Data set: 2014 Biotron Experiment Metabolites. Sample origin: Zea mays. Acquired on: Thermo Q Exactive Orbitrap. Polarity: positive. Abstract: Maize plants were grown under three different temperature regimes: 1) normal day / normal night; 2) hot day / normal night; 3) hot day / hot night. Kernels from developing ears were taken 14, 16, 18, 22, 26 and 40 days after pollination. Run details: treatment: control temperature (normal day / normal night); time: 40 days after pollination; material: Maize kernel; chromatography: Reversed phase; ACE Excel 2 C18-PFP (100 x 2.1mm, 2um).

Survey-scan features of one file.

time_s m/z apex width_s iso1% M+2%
54 142.0501 7.3e4 73 - -
55 261.0374 9.8e5 5 7 -
55 502.1535 8.0e5 3 23 -
55 176.0110 7.8e5 2 - -
55 74.0609 7.3e5 12 - -
55 385.0926 2.0e5 9 - -
55 124.0397 1.8e5 5 - -
55 738.1522 1.5e5 2 - -
55 414.0457 9.5e4 4 - -
55 119.0608 9.5e4 242 - -
55 550.0959 7.0e4 3 - -
55 396.0346 4.5e5 13 - -
55 275.9930 3.7e5 13 - -
55 86.0262 2.8e5 2 - -
55 354.1086 2.5e5 8 - -
55 128.0709 1.9e5 54 - -
55 113.0463 9.4e4 16 - -
55 567.1520 8.3e4 9 - -
55 291.0690 7.4e4 11 - -
55 104.1362 2.2e5 9 - -
55 187.0082 1.4e5 14 - -
55 128.0458 1.0e5 12 - -
56 207.0523 6.7e5 7 - -
56 257.0609 1.5e5 7 - -
56 149.0028 1.2e5 15 - -
56 164.9849 1.2e5 6 - -
56 411.0987 1.1e5 9 - -
56 214.0421 9.7e4 4 - -
56 135.0557 9.2e4 80 - -
56 188.0668 9.0e4 4 - -
56 363.6012 7.4e4 9 - -
56 172.9773 7.7e5 16 - -
56 281.0710 5.3e5 5 25 -
56 141.0141 4.2e5 14 - -
56 139.5313 4.1e5 5 - -
56 163.9770 3.7e5 9 - -
56 289.0567 1.8e5 6 27 -
56 181.9875 1.5e5 10 - -
56 185.0424 1.5e5 69 - -
56 114.0304 1.4e5 10 - -
56 130.5262 8.3e4 4 - -
56 224.0589 7.1e4 3 - -
56 282.0788 7.1e4 2 - -
56 119.0820 2.2e5 14 - -
56 155.0296 2.0e5 5 - -
56 270.0612 1.3e5 7 - -
56 265.0233 9.7e4 4 - -
56 146.0451 9.6e4 3 - -
56 148.5366 9.3e4 4 - -
56 219.0268 8.9e4 3 - -
56 203.0531 1.0e6 5 - -
56 238.0378 4.7e5 3 - -
56 134.9969 4.4e5 7 - -
57 132.9587 3.5e5 12 - -
57 158.0129 2.5e5 6 - -
57 280.0924 2.5e5 6 - -
57 136.0353 2.4e5 10 - -
57 205.0686 1.5e5 4 - -
57 138.0309 1.5e5 12 - -
57 119.0193 1.2e5 7 - -
57 354.6099 9.9e4 9 - -
57 427.0763 8.2e5 11 - -
57 116.9864 5.1e5 6 - -
57 86.0264 3.6e5 6 - -
57 127.0355 3.0e5 4 - -
57 173.9851 2.8e5 8 - -
57 104.1351 2.3e5 3 - -
57 124.0397 1.5e5 5 - -
57 181.0333 1.4e5 8 - -
57 433.0934 1.3e5 11 - -
57 220.0403 1.3e5 12 - -
57 164.0300 1.2e5 11 - -
57 185.0235 9.6e4 54 - -
57 139.0185 9.3e4 13 - -
57 134.0397 8.9e4 8 - -
57 123.0038 8.6e4 12 - -
57 146.5392 8.4e4 15 - -
57 369.0864 7.6e4 9 - -
57 155.1069 7.6e4 65 - -
57 116.1074 7.2e4 2 - -
57 182.0292 5.4e5 10 - -
57 173.0291 2.7e5 7 - -
57 129.0307 2.6e5 7 - -
57 240.0274 2.0e5 11 - -
57 225.0350 1.8e5 11 - -
57 97.5344 1.8e5 5 - -
57 212.5550 1.2e5 12 - -
57 221.5363 1.1e5 11 - -
57 161.0092 1.0e5 7 - -
57 207.5541 9.7e4 5 - -
57 121.0081 8.0e4 13 - -
57 183.0504 6.8e4 13 - -
58 363.0998 4.2e5 8 - -
58 95.0316 4.0e5 8 - -
58 82.0271 2.3e5 80 - -
58 723.1873 1.2e5 6 - -
58 111.0397 1.1e5 26 - -
58 479.0491 1.1e5 6 - -
58 104.0852 9.5e4 7 - -
58 125.0394 9.3e4 6 - -
